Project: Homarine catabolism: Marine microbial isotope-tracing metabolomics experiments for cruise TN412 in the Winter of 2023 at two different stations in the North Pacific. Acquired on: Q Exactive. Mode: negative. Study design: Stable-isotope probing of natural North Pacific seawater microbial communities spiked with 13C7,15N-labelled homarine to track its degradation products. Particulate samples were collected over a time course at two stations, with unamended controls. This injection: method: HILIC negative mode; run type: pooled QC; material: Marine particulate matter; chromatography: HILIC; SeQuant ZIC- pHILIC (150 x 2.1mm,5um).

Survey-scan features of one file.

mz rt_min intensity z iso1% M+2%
120.056 14.95 7.6e5 - - -
130.040 14.95 5.8e5 - - -
90.009 14.95 5.2e5 - - -
68.013 14.97 6.5e5 - - -
97.963 14.98 1.3e6 - - -
176.997 15.00 1.0e6 - - -
105.045 15.00 7.5e5 - - -
61.001 15.00 5.9e5 - - -
97.958 15.01 8.5e6 - - -
314.865 15.01 3.6e6 - - -
195.926 15.01 2.1e6 - - -
176.916 15.01 1.5e6 - - -
218.905 15.01 5.0e5 - - -
96.959 15.03 1.0e9 - - -
194.927 15.03 1.4e8 1 0 9
98.955 15.03 4.9e7 - - -
98.963 15.03 8.0e6 - - -
79.956 15.03 4.7e6 - - -
292.895 15.03 8.4e5 - - -
61.996 15.04 5.7e6 - - -
216.909 15.06 4.6e6 - - -
330.842 15.06 1.7e6 - - -
315.865 15.06 6.3e5 - - -
174.937 15.06 6.0e5 - - -
96.977 15.09 1.6e6 - - -
96.942 15.09 1.3e6 - - -
316.861 15.09 8.5e5 - - -
314.877 15.09 7.9e5 - - -
97.963 15.10 1.7e6 - - -
96.713 15.10 1.0e6 - - -
61.017 15.10 5.9e5 - - -
216.897 15.12 1.1e6 - - -
97.206 15.12 9.8e5 - - -
80.964 15.12 6.6e5 - - -
214.071 15.15 1.7e6 - - -
97.009 15.15 1.6e6 - - -
131.035 15.15 7.7e5 - - -
176.997 15.18 1.0e6 - - -
152.917 15.21 7.3e5 - - -
157.015 15.23 5.1e5 - - -
212.075 15.24 3.5e7 1 11 -
61.001 15.24 7.3e5 - - -
61.995 15.26 6.9e6 - - -
65.013 15.26 1.6e6 - - -
91.029 15.26 1.5e6 - - -
107.024 15.26 5.6e5 - - -
82.029 15.26 5.5e5 - - -
66.009 15.26 5.2e5 - - -
118.941 15.32 1.7e6 - - -
136.939 15.32 1.3e6 - - -
61.001 15.32 4.9e5 - - -
61.987 15.40 1.3e6 - - -
62.996 15.41 4.8e6 1 2 -
61.987 15.53 1.4e6 - - -
88.987 15.57 1.5e6 - - -
61.987 15.86 1.2e6 - - -
90.970 15.93 1.3e6 - - -
90.970 16.01 1.3e6 - - -
94.979 16.01 8.5e5 - - -
136.051 16.04 6.4e5 - - -
122.035 16.05 6.2e5 1 7 -
121.051 16.05 5.3e5 - - -
76.987 16.09 6.0e5 - - -
83.024 16.12 2.7e6 - - -
65.013 16.12 1.6e6 - - -
68.013 16.12 1.2e6 - - -
82.029 16.12 8.1e5 - - -
136.051 16.12 7.7e5 - - -
66.009 16.12 7.5e5 - - -
82.040 16.12 6.4e5 - - -
134.035 16.13 6.7e5 - - -
105.045 16.16 9.0e5 - - -
122.035 16.16 8.0e5 - - -
130.040 16.16 7.6e5 - - -
90.009 16.16 6.2e5 - - -
95.024 16.16 5.6e5 - - -
133.051 16.16 5.4e5 1 7 -
94.979 16.26 8.9e5 - - -
105.045 16.32 9.4e5 - - -
156.012 16.34 5.5e6 - - -
61.987 16.34 1.2e6 - - -
90.970 16.37 1.3e6 - - -
74.993 16.37 1.2e6 - - -
61.987 16.41 1.3e6 - - -
94.979 16.54 8.2e5 - - -
90.970 16.65 1.2e6 - - -
61.987 16.70 1.1e6 - - -
90.970 16.79 1.3e6 - - -
94.979 16.83 7.3e5 - - -
61.987 16.84 1.0e6 - - -
136.051 16.87 7.6e5 - - -
122.035 16.87 5.3e5 - - -
90.970 16.98 1.2e6 - - -
61.987 16.98 1.1e6 - - -
96.959 17.09 1.3e6 - - -
90.970 17.12 1.3e6 - - -
105.045 17.15 7.1e5 - - -
122.035 17.15 6.4e5 - - -
61.987 17.23 1.2e6 - - -
116.928 17.25 9.7e5 - - -
74.993 17.26 1.1e6 - - -
106.040 17.28 1.2e7 1 6 1
83.024 17.28 3.5e6 1 3 -
109.040 17.28 3.3e6 1 6 -
107.035 17.28 2.9e6 1 5 -
91.029 17.28 2.2e6 1 5 3
132.056 17.28 1.8e6 1 7 3
65.013 17.28 1.8e6 - - -
92.024 17.28 1.5e6 1 4 13
68.013 17.28 1.4e6 1 3 -
145.051 17.28 1.2e6 - - -
136.051 17.28 1.2e6 1 6 -
148.051 17.28 1.1e6 1 7 -
82.029 17.28 9.7e5 1 4 12
120.056 17.28 9.6e5 - - -
121.051 17.28 9.0e5 1 4 -
122.035 17.28 8.9e5 1 6 -
134.035 17.28 8.5e5 1 10 -
163.062 17.28 8.2e5 - - -
131.035 17.28 8.1e5 - - -
82.040 17.28 7.9e5 - - -
66.009 17.28 7.8e5 - - -
130.040 17.28 7.5e5 - - -
95.024 17.28 6.9e5 - - -
118.040 17.28 6.7e5 1 6 -
123.055 17.28 6.6e5 - - -
107.024 17.28 6.5e5 - - -
110.035 17.28 6.3e5 - - -
171.067 17.28 5.9e5 - - -
159.067 17.28 5.9e5 1 9 -
124.051 17.28 5.4e5 - - -
65.997 17.28 5.4e5 - - -
157.051 17.28 5.1e5 1 10 -
81.045 17.29 7.3e5 - - -
133.051 17.29 6.9e5 1 9 -
150.066 17.29 5.5e5 - - -
90.009 17.29 5.5e5 1 6 11
61.987 17.48 1.5e6 - - -
96.959 17.48 1.1e6 - - -
122.035 17.48 7.2e5 - - -
94.979 17.57 7.2e5 - - -
94.979 17.68 7.1e5 - - -
116.927 17.71 1.8e6 - - -
61.987 17.73 1.0e6 - - -
61.987 17.84 9.6e5 - - -
61.987 17.93 1.0e6 - - -
136.051 18.06 6.8e5 - - -
122.035 18.06 5.9e5 - - -
94.979 18.13 7.0e5 - - -
61.987 18.15 1.1e6 - - -
116.927 18.29 5.8e5 - - -
61.017 18.40 5.4e5 - - -
61.987 18.44 1.0e6 - - -
94.979 18.51 6.9e5 - - -
74.993 18.52 1.1e6 - - -
61.987 18.62 9.8e5 - - -
116.927 18.91 5.9e5 - - -
61.987 18.94 8.3e5 - - -
136.051 18.94 5.1e5 - - -
118.941 19.05 5.7e5 - - -
61.987 19.10 8.1e5 - - -
158.925 19.10 5.2e5 - - -
238.892 19.12 1.6e6 - - -
118.941 19.12 6.4e5 - - -
94.979 19.15 5.9e5 - - -
122.035 19.18 5.1e5 - - -
120.056 19.18 5.0e5 - - -
61.987 19.21 8.3e5 - - -
61.987 19.34 8.2e5 - - -
121.051 19.34 5.5e5 - - -
120.056 19.34 5.3e5 - - -
105.045 19.34 5.2e5 - - -
94.979 19.35 6.5e5 - - -
68.013 19.43 9.3e5 - - -
82.029 19.43 5.7e5 - - -
122.035 19.43 5.7e5 - - -
120.056 19.54 7.2e5 - - -
122.035 19.54 7.1e5 - - -
92.024 19.56 8.8e5 - - -
61.987 19.76 9.1e5 - - -
61.987 19.85 9.7e5 - - -
122.035 19.90 6.4e5 - - -
82.029 19.90 6.0e5 - - -
92.024 20.03 7.7e5 1 3 -
61.987 20.17 8.4e5 - - -
61.987 20.40 8.0e5 - - -
68.013 20.43 1.1e6 - - -
92.024 20.43 7.7e5 - - -
122.035 20.43 7.2e5 - - -
81.045 20.43 5.0e5 - - -
61.987 20.49 8.2e5 - - -
94.979 20.49 5.2e5 - - -
122.035 20.68 5.3e5 - - -
61.987 20.85 7.9e5 - - -
76.987 21.01 5.3e5 - - -
94.979 21.01 4.9e5 - - -
122.035 21.04 7.7e5 1 7 5
120.056 21.04 6.5e5 - - -
105.045 21.04 6.0e5 - - -
131.035 21.04 5.5e5 1 8 -
107.024 21.04 5.1e5 1 7 -
130.040 21.04 5.0e5 1 8 9
132.056 21.06 1.2e6 1 8 -
92.024 21.06 9.6e5 - - -
121.051 21.06 5.2e5 - - -
81.045 21.06 5.2e5 - - -
122.035 21.23 7.3e5 - - -
92.025 21.26 5.8e5 - - -
76.987 21.32 5.6e5 - - -
61.987 21.57 7.0e5 - - -
106.040 21.63 8.1e6 - - -
92.024 21.63 1.2e6 - - -
82.029 21.63 1.0e6 1 4 -
136.051 21.63 9.7e5 - - -
122.035 21.63 9.3e5 1 5 -
134.035 21.63 7.1e5 - - -
120.056 21.63 7.0e5 - - -
95.024 21.63 6.7e5 - - -
66.009 21.63 6.2e5 - - -
107.024 21.63 6.2e5 - - -
82.040 21.63 5.6e5 - - -
90.970 21.79 1.5e6 - - -
61.987 21.84 7.5e5 - - -
61.987 22.01 7.0e5 - - -
61.987 22.20 7.9e5 - - -
61.987 22.39 7.1e5 - - -
92.024 22.59 1.1e6 - - -
82.029 22.59 9.6e5 - - -
122.035 22.59 8.9e5 - - -
136.051 22.59 8.8e5 - - -
86.024 22.59 5.7e5 - - -
61.987 22.62 8.1e5 - - -
76.987 22.62 7.2e5 - - -
65.013 22.68 1.5e6 1 4 -
76.987 22.68 1.1e6 - - -
105.045 22.68 6.9e5 - - -
107.024 22.68 6.1e5 - - -
81.045 22.68 6.0e5 1 6 -
61.987 22.88 7.4e5 - - -
107.024 22.88 5.1e5 - - -
61.987 23.09 6.8e5 - - -
122.035 23.17 7.9e5 - - -
61.987 23.23 5.7e5 - - -
82.029 23.26 6.9e5 - - -
74.993 23.32 1.7e6 - - -
61.987 23.34 5.8e5 - - -
98.024 23.35 6.6e5 - - -
105.045 23.38 5.4e5 - - -
134.035 23.43 7.5e5 - - -
76.987 23.48 1.4e6 - - -
95.024 23.49 8.6e5 - - -
98.024 23.49 8.3e5 - - -
74.024 23.49 5.7e5 - - -
73.016 23.49 5.6e5 - - -
61.987 23.52 7.1e5 - - -
65.013 23.54 1.4e6 - - -
111.019 23.56 5.1e5 1 8 -
76.987 23.57 1.5e6 - - -
86.024 23.57 7.0e5 - - -
95.024 23.59 9.3e5 - - -
97.040 23.59 5.1e5 - - -
121.040 23.59 5.0e5 - - -
97.040 23.68 5.2e5 - - -
111.019 23.70 5.4e5 - - -
108.019 23.73 7.2e5 - - -
113.035 23.74 5.6e5 - - -
95.024 23.76 9.9e5 - - -
134.035 23.76 9.2e5 - - -
66.009 23.76 8.1e5 - - -
111.019 23.76 6.3e5 - - -
75.008 23.76 5.4e5 - - -
98.024 23.77 1.2e6 - - -
82.029 23.77 1.1e6 - - -
96.008 23.77 5.7e5 - - -
99.019 23.79 6.3e5 - - -
111.019 23.84 6.3e5 - - -
93.008 23.93 5.0e5 - - -
95.024 23.95 1.1e6 - - -
82.029 23.96 1.1e6 - - -
108.019 23.96 8.2e5 - - -
96.008 23.96 7.0e5 - - -
113.035 23.96 7.0e5 - - -
97.040 23.96 6.9e5 - - -
81.045 23.96 6.1e5 1 6 -
105.045 23.99 6.2e5 - - -
90.970 24.01 2.3e6 - - -
76.987 24.04 1.2e6 - - -
74.024 24.10 7.8e5 - - -
96.008 24.18 7.6e5 - - -
82.029 24.20 1.1e6 - - -
65.013 24.21 1.5e6 - - -
125.035 24.23 9.9e5 - - -
97.040 24.23 7.9e5 - - -
96.008 24.26 8.8e5 - - -
86.024 24.32 1.2e6 - - -
99.019 24.32 9.9e5 - - -
81.045 24.32 6.7e5 - - -
105.045 24.37 6.8e5 - - -
124.051 24.38 5.9e5 - - -
61.987 24.40 5.1e5 - - -
119.024 24.43 7.0e5 - - -
74.024 24.48 9.7e5 - - -
114.019 24.48 5.6e5 - - -
109.040 24.49 4.4e6 - - -
122.035 24.49 2.0e6 - - -
136.051 24.49 1.6e6 - - -
108.019 24.49 1.1e6 - - -
140.046 24.49 6.7e5 - - -
72.992 24.49 5.6e5 - - -
156.942 24.54 6.5e5 - - -
180.957 24.58 6.4e5 1 15 23
107.024 24.60 1.4e6 - - -
121.040 24.60 9.5e5 - - -
105.045 24.60 7.6e5 - - -
119.024 24.60 7.2e5 - - -
94.029 24.60 4.9e5 - - -
122.035 24.61 2.1e6 - - -
98.024 24.61 2.1e6 - - -
148.051 24.61 1.2e6 - - -
108.019 24.61 1.1e6 - - -
82.029 24.63 1.4e6 1 8 -
96.008 24.63 1.2e6 - - -
99.019 24.63 1.1e6 - - -
74.024 24.64 1.1e6 - - -
246.930 24.64 5.5e5 - - -
139.050 24.66 5.0e5 - - -
62.996 24.69 4.3e6 - - -
111.019 24.69 1.2e6 - - -
80.964 24.71 5.7e5 - - -
91.029 24.72 2.5e6 - - -
107.024 24.72 1.6e6 - - -
66.009 24.72 1.2e6 - - -
119.024 24.72 8.8e5 - - -
137.035 24.72 8.7e5 - - -
93.008 24.72 8.3e5 - - -
111.055 24.77 5.3e5 - - -
166.957 24.80 8.0e6 - - -
81.045 24.80 7.6e5 - - -
450.842 24.80 5.4e5 - - -
188.939 24.87 2.1e7 - - -
122.967 24.87 2.1e7 - - -
206.950 24.87 4.6e6 - - -
184.967 24.87 4.1e6 - - -
96.987 24.87 3.3e6 - - -
228.932 24.89 5.4e7 1 3 -
162.959 24.89 5.4e7 - - -
334.897 24.89 3.8e7 - - -
294.904 24.89 3.6e7 - - -
367.882 24.89 2.6e7 - - -
506.833 24.89 1.2e7 - - -
83.024 24.89 7.4e6 - - -
68.013 24.89 6.1e6 - - -
106.040 24.89 5.3e6 - - -
109.040 24.89 4.6e6 1 7 -
140.977 24.89 4.3e6 - - -
401.871 24.89 3.2e6 - - -
91.029 24.89 2.5e6 - - -
65.013 24.89 2.2e6 - - -
98.024 24.89 2.1e6 - - -
92.024 24.89 1.8e6 - - -
95.024 24.89 1.8e6 - - -
86.024 24.89 1.6e6 - - -
125.035 24.89 1.5e6 - - -
65.997 24.89 1.4e6 - - -
134.035 24.89 1.2e6 - - -
113.035 24.89 1.0e6 - - -
75.008 24.89 1.0e6 - - -
97.040 24.89 9.5e5 - - -
69.008 24.89 9.3e5 - - -
110.035 24.89 8.9e5 - - -
82.040 24.89 5.8e5 - - -
150.066 24.89 5.3e5 - - -
72.008 24.89 5.0e5 - - -
347.886 24.90 2.7e7 - - -
824.726 24.90 8.5e6 - - -
546.825 24.90 6.8e6 - - -
665.780 24.90 6.6e6 - - -
632.793 24.90 5.7e6 - - -
579.810 24.90 5.7e6 1 9 -
685.775 24.90 4.6e6 - - -
453.851 24.90 3.2e6 - - -
348.388 24.90 2.5e6 - - -
526.827 24.90 2.4e6 - - -
791.740 24.90 1.7e6 - - -
150.030 24.90 5.7e5 - - -
559.815 24.92 8.3e6 - - -
400.868 24.95 6.1e7 - - -
612.797 24.95 2.0e7 - - -
100.985 24.95 1.8e7 - - -
440.861 24.95 1.8e7 - - -
268.925 24.95 1.5e7 - - -
144.975 24.95 1.0e7 - - -
312.915 24.95 4.4e6 - - -
738.758 24.95 3.2e6 - - -
401.370 24.95 2.6e6 - - -
272.922 24.95 2.3e6 - - -
